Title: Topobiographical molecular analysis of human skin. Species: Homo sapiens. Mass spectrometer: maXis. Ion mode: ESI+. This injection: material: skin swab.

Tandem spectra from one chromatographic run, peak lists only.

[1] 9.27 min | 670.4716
ion 115.113: 4, ion 173.154: 8, ion 214.157: 6, ion 658.475: 7, ion 658.976: 7, ion 666.987: 92, ion 667.490: 100, ion 667.992: 67, ion 668.491: 29, ion 670.469: 22

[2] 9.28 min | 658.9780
ion 115.112: 29, ion 117.090: 11, ion 173.155: 61, ion 214.151: 25, ion 231.197: 25, ion 232.198: 11, ion 233.178: 23, ion 241.196: 11, ion 250.199: 14, ion 269.716: 24, ion 270.221: 13, ion 272.195: 27, ion 272.699: 16, ion 289.233: 15, ion 298.742: 17, ion 299.246: 19, ion 301.215: 14, ion 307.740: 10, ion 309.280: 23, ion 327.763: 12, ion 337.268: 17, ion 401.228: 16, ion 414.819: 10, ion 485.344: 11, ion 655.996: 100, ion 656.496: 62, ion 657.002: 41, ion 658.973: 13

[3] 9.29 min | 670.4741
ion 117.091: 4, ion 173.154: 8, ion 659.482: 4, ion 666.987: 92, ion 667.490: 100, ion 667.990: 47, ion 668.492: 21, ion 670.471: 31

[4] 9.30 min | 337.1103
ion 227.031: 6, ion 259.114: 6, ion 275.508: 7, ion 337.105: 100

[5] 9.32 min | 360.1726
ion 105.032: 27, ion 105.049: 7, ion 107.968: 5, ion 163.076: 100, ion 163.122: 6, ion 164.080: 18, ion 165.087: 5, ion 192.963: 6, ion 358.265: 6

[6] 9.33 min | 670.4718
ion 115.112: 6, ion 173.153: 7, ion 658.981: 6, ion 666.991: 85, ion 667.491: 100, ion 667.992: 59, ion 668.493: 16, ion 670.471: 26

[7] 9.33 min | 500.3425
ion 141.119: 11, ion 163.077: 13, ion 163.140: 14, ion 223.145: 11, ion 266.145: 15, ion 284.823: 11, ion 307.168: 11, ion 315.168: 14, ion 354.845: 11, ion 361.743: 12, ion 370.787: 11, ion 480.402: 11, ion 483.440: 11, ion 498.381: 9, ion 500.342: 100

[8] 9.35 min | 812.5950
ion 115.112: 18, ion 117.092: 10, ion 173.153: 18, ion 174.153: 5, ion 175.132: 8, ion 215.163: 6, ion 231.196: 9, ion 233.174: 5, ion 289.237: 5, ion 365.141: 4, ion 371.235: 4, ion 372.239: 7, ion 543.382: 5, ion 589.480: 4, ion 801.607: 6, ion 809.019: 4, ion 809.519: 5, ion 809.616: 100, ion 809.995: 4, ion 810.116: 100, ion 810.247: 4, ion 810.531: 8, ion 810.620: 75, ion 812.592: 98

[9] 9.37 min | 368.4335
ion 176.979: 25, ion 192.945: 24, ion 210.987: 19, ion 227.127: 21, ion 265.972: 27, ion 324.326: 17, ion 328.009: 25, ion 333.251: 20, ion 365.130: 31, ion 366.138: 100, ion 366.378: 19

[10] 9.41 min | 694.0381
ion 115.075: 9, ion 115.113: 8, ion 117.091: 16, ion 125.093: 9, ion 149.098: 9, ion 151.095: 8, ion 157.125: 11, ion 173.157: 29, ion 175.135: 10, ion 227.166: 9, ion 227.195: 14, ion 232.213: 12, ion 233.181: 8, ion 255.233: 11, ion 298.739: 9, ion 323.295: 9, ion 324.308: 8, ion 325.024: 8, ion 349.267: 8, ion 365.135: 8, ion 365.302: 10, ion 371.240: 10, ion 385.239: 9, ion 666.916: 10, ion 685.012: 19, ion 691.031: 10, ion 692.525: 14, ion 694.032: 100

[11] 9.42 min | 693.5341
ion 101.099: 4, ion 115.114: 6, ion 117.089: 4, ion 173.153: 15, ion 175.133: 6, ion 226.950: 5, ion 227.199: 4, ion 233.183: 4, ion 269.730: 8, ion 269.835: 4, ion 284.807: 5, ion 297.284: 4, ion 388.271: 4, ion 412.098: 4, ion 484.953: 5, ion 655.052: 4, ion 675.451: 4, ion 685.015: 6, ion 685.511: 6, ion 686.522: 5, ion 690.080: 4, ion 690.414: 4, ion 691.458: 4, ion 691.519: 5, ion 691.811: 4, ion 691.866: 7, ion 692.013: 4, ion 693.532: 100

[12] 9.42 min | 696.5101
ion 115.112: 7, ion 141.109: 7, ion 152.150: 8, ion 173.155: 38, ion 214.167: 7, ion 227.201: 7, ion 231.194: 27, ion 233.170: 12, ion 279.100: 7, ion 298.739: 8, ion 308.251: 7, ion 311.297: 11, ion 392.953: 8, ion 486.811: 9, ion 605.356: 7, ion 685.013: 13, ion 685.512: 17, ion 688.487: 7, ion 692.947: 8, ion 693.535: 100, ion 693.648: 10, ion 693.762: 7, ion 693.803: 10, ion 694.032: 73, ion 694.376: 10, ion 694.536: 41, ion 694.966: 11, ion 696.510: 67

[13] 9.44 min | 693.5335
ion 115.113: 14, ion 117.089: 7, ion 173.152: 11, ion 175.132: 5, ion 215.178: 3, ion 231.195: 3, ion 233.174: 4, ion 291.216: 3, ion 369.259: 4, ion 371.241: 2, ion 429.278: 3, ion 681.463: 2, ion 685.017: 7, ion 685.520: 7, ion 686.015: 5, ion 687.497: 6, ion 688.014: 3, ion 690.521: 4, ion 691.182: 3, ion 691.469: 3, ion 693.530: 100

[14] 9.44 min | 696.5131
ion 115.076: 5, ion 115.113: 11, ion 116.115: 7, ion 117.093: 6, ion 118.094: 5, ion 173.153: 12, ion 174.156: 5, ion 175.135: 6, ion 231.197: 8, ion 233.176: 7, ion 289.237: 6, ion 298.739: 4, ion 309.281: 7, ion 327.759: 5, ion 429.279: 5, ion 685.011: 4, ion 685.526: 11, ion 686.028: 4, ion 687.484: 9, ion 693.530: 80, ion 693.645: 6, ion 694.030: 100, ion 694.534: 41, ion 696.513: 45

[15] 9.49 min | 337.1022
ion 107.969: 4, ion 110.111: 4, ion 202.896: 5, ion 236.214: 4, ion 320.218: 5, ion 335.225: 5, ion 337.105: 100

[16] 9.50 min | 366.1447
ion 125.095: 59, ion 202.019: 63, ion 244.103: 72, ion 294.084: 72, ion 331.342: 100, ion 347.316: 59

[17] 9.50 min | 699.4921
ion 115.112: 5, ion 173.152: 8, ion 272.195: 6, ion 687.997: 4, ion 696.009: 76, ion 696.511: 100, ion 697.013: 66, ion 697.513: 15, ion 699.490: 21

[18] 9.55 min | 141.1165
ion 98.072: 13, ion 98.960: 4, ion 112.089: 29, ion 116.974: 3, ion 118.964: 4, ion 141.114: 100

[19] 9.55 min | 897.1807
ion 115.073: 10, ion 115.112: 9, ion 116.084: 10, ion 117.092: 17, ion 118.098: 10, ion 145.123: 12, ion 159.137: 9, ion 173.153: 49, ion 175.131: 12, ion 185.136: 9, ion 214.162: 10, ion 219.062: 9, ion 231.196: 27, ion 232.204: 9, ion 233.171: 12, ion 255.235: 23, ion 262.206: 11, ion 281.253: 9, ion 292.222: 9, ion 328.766: 9, ion 377.799: 10, ion 540.421: 12, ion 656.488: 10, ion 699.003: 9, ion 893.579: 12, ion 895.406: 17, ion 895.672: 12, ion 897.174: 100

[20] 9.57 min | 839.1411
ion 115.112: 16, ion 125.133: 14, ion 137.109: 14, ion 139.114: 18, ion 145.124: 16, ion 159.140: 16, ion 168.994: 19, ion 173.154: 42, ion 175.133: 15, ion 227.199: 16, ion 228.201: 17, ion 231.199: 36, ion 243.171: 14, ion 285.266: 18, ion 309.276: 17, ion 325.264: 17, ion 429.294: 14, ion 717.516: 16, ion 723.542: 14, ion 823.597: 16, ion 835.568: 14, ion 835.633: 20, ion 836.036: 16, ion 836.179: 15, ion 837.480: 14, ion 837.597: 19, ion 837.626: 18, ion 839.137: 100

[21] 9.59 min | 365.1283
ion 91.055: 43, ion 107.966: 41, ion 150.022: 34, ion 158.965: 26, ion 159.115: 40, ion 163.036: 33, ion 192.906: 38, ion 193.122: 34, ion 193.946: 33, ion 197.934: 33, ion 226.956: 34, ion 231.181: 38, ion 243.097: 100, ion 252.884: 31, ion 253.892: 36, ion 276.169: 33, ion 284.822: 33, ion 295.138: 43, ion 318.913: 33, ion 329.242: 36, ion 347.319: 33, ion 348.276: 22, ion 363.177: 41

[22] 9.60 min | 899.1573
ion 98.109: 6, ion 115.075: 6, ion 115.113: 19, ion 117.091: 26, ion 141.112: 8, ion 159.139: 7, ion 173.151: 18, ion 175.134: 12, ion 179.006: 6, ion 214.152: 7, ion 227.199: 18, ion 233.176: 14, ion 255.240: 8, ion 291.216: 10, ion 294.107: 6, ion 311.213: 6, ion 312.298: 6, ion 371.231: 10, ion 372.239: 7, ion 381.284: 7, ion 423.362: 6, ion 603.425: 6, ion 696.812: 6, ion 817.732: 6, ion 896.122: 6, ion 896.676: 69, ion 897.179: 100, ion 899.160: 45

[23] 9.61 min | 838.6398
ion 101.099: 9, ion 115.113: 15, ion 117.091: 22, ion 173.156: 35, ion 203.165: 9, ion 227.202: 17, ion 231.188: 14, ion 233.175: 34, ion 250.904: 11, ion 261.202: 9, ion 283.264: 14, ion 289.236: 12, ion 290.240: 14, ion 310.285: 9, ion 327.761: 9, ion 360.292: 10, ion 375.210: 9, ion 465.348: 11, ion 481.383: 14, ion 578.382: 10, ion 704.797: 10, ion 778.408: 9, ion 798.533: 9, ion 811.966: 10, ion 834.600: 13, ion 835.615: 15, ion 836.665: 13, ion 838.637: 100

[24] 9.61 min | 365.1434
ion 107.969: 73, ion 133.086: 100, ion 138.051: 85, ion 149.023: 81, ion 195.102: 85, ion 214.968: 77, ion 243.099: 58, ion 319.290: 73, ion 358.878: 73, ion 363.223: 50

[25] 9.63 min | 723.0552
ion 107.965: 20, ion 113.134: 14, ion 115.112: 26, ion 173.151: 27, ion 175.133: 15, ion 190.092: 19, ion 214.158: 14, ion 233.187: 14, ion 241.240: 14, ion 259.165: 15, ion 283.261: 58, ion 298.735: 14, ion 321.250: 14, ion 475.807: 17, ion 579.337: 20, ion 634.841: 14, ion 639.493: 15, ion 705.505: 23, ion 706.501: 15, ion 714.046: 23, ion 717.516: 17, ion 719.502: 14, ion 719.636: 18, ion 720.418: 21, ion 720.634: 68, ion 721.231: 18, ion 721.545: 14, ion 723.057: 100

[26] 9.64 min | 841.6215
ion 115.112: 7, ion 116.114: 6, ion 117.092: 8, ion 173.153: 27, ion 175.133: 5, ion 186.124: 5, ion 226.959: 4, ion 232.205: 6, ion 308.895: 4, ion 346.967: 4, ion 347.279: 6, ion 598.464: 4, ion 780.573: 5, ion 791.358: 5, ion 838.634: 59, ion 838.748: 4, ion 839.137: 100, ion 839.229: 6, ion 839.640: 38, ion 840.032: 5, ion 841.615: 46

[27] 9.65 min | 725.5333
ion 117.091: 9, ion 119.098: 8, ion 173.153: 33, ion 175.133: 11, ion 233.173: 11, ion 243.181: 8, ion 284.267: 11, ion 292.221: 8, ion 299.244: 8, ion 482.366: 8, ion 559.165: 8, ion 641.521: 8, ion 663.603: 8, ion 676.510: 8, ion 706.499: 12, ion 714.031: 17, ion 714.530: 12, ion 715.055: 12, ion 715.510: 8, ion 722.210: 13, ion 722.552: 100, ion 722.914: 8, ion 723.053: 77, ion 723.225: 10, ion 723.556: 74, ion 723.691: 8, ion 723.851: 15, ion 725.529: 84

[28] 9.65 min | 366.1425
ion 105.072: 15, ion 107.973: 15, ion 130.989: 17, ion 141.115: 17, ion 155.073: 17, ion 167.892: 14, ion 243.100: 15, ion 273.986: 14, ion 283.007: 15, ion 364.204: 15, ion 366.141: 100

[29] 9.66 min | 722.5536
ion 115.111: 7, ion 117.088: 7, ion 173.155: 6, ion 174.158: 4, ion 175.129: 7, ion 231.192: 5, ion 233.176: 6, ion 247.152: 3, ion 269.720: 5, ion 273.213: 3, ion 283.263: 19, ion 284.261: 4, ion 307.261: 3, ion 328.262: 4, ion 330.235: 4, ion 360.261: 3, ion 579.356: 3, ion 705.503: 4, ion 714.039: 13, ion 714.541: 6, ion 716.041: 3, ion 719.567: 4, ion 720.034: 3, ion 720.201: 4, ion 720.542: 5, ion 720.634: 16, ion 721.005: 3, ion 722.553: 100

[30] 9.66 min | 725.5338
ion 108.085: 5, ion 115.113: 8, ion 117.091: 10, ion 157.125: 4, ion 173.153: 21, ion 175.133: 5, ion 176.134: 5, ion 232.204: 7, ion 233.180: 6, ion 269.719: 8, ion 299.234: 5, ion 301.228: 6, ion 311.215: 5, ion 349.254: 4, ion 405.327: 5, ion 685.436: 5, ion 686.451: 5, ion 706.500: 7, ion 714.039: 6, ion 714.543: 6, ion 715.049: 7, ion 719.504: 6, ion 720.496: 4, ion 721.539: 7, ion 722.553: 82, ion 723.052: 100, ion 723.555: 56, ion 725.531: 58

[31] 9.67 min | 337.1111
ion 97.029: 79, ion 151.100: 75, ion 209.122: 79, ion 335.167: 100

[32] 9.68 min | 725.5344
ion 115.112: 10, ion 117.092: 6, ion 173.154: 8, ion 233.176: 6, ion 284.269: 4, ion 714.033: 6, ion 722.551: 97, ion 723.052: 100, ion 723.554: 42, ion 725.534: 84

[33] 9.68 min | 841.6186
ion 115.112: 11, ion 117.092: 10, ion 133.093: 5, ion 173.153: 16, ion 174.152: 5, ion 175.135: 12, ion 231.195: 6, ion 233.171: 6, ion 261.199: 4, ion 289.237: 5, ion 347.282: 5, ion 429.284: 5, ion 830.138: 4, ion 838.540: 5, ion 838.632: 100, ion 838.865: 5, ion 839.062: 5, ion 839.135: 80, ion 839.297: 5, ion 839.638: 52, ion 839.819: 4, ion 839.915: 5, ion 841.613: 58

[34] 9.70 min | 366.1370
ion 151.098: 52, ion 159.120: 50, ion 212.978: 44, ion 243.100: 100, ion 347.334: 38

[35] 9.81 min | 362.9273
ion 107.966: 36, ion 158.967: 40, ion 163.078: 68, ion 164.075: 34, ion 192.940: 83, ion 226.952: 100, ion 347.309: 36

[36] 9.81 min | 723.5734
ion 115.113: 84, ion 117.092: 21, ion 173.154: 100, ion 174.157: 20, ion 175.134: 32, ion 185.135: 28, ion 214.154: 41, ion 231.197: 74, ion 232.198: 20, ion 233.175: 56, ion 241.199: 21, ion 243.176: 36, ion 269.720: 52, ion 270.221: 28, ion 272.196: 42, ion 289.237: 21, ion 290.239: 20, ion 291.216: 20, ion 298.744: 23, ion 301.220: 38, ion 309.227: 21, ion 327.760: 20, ion 330.241: 23, ion 347.281: 19, ion 405.323: 23, ion 406.324: 21, ion 714.034: 34, ion 714.541: 20
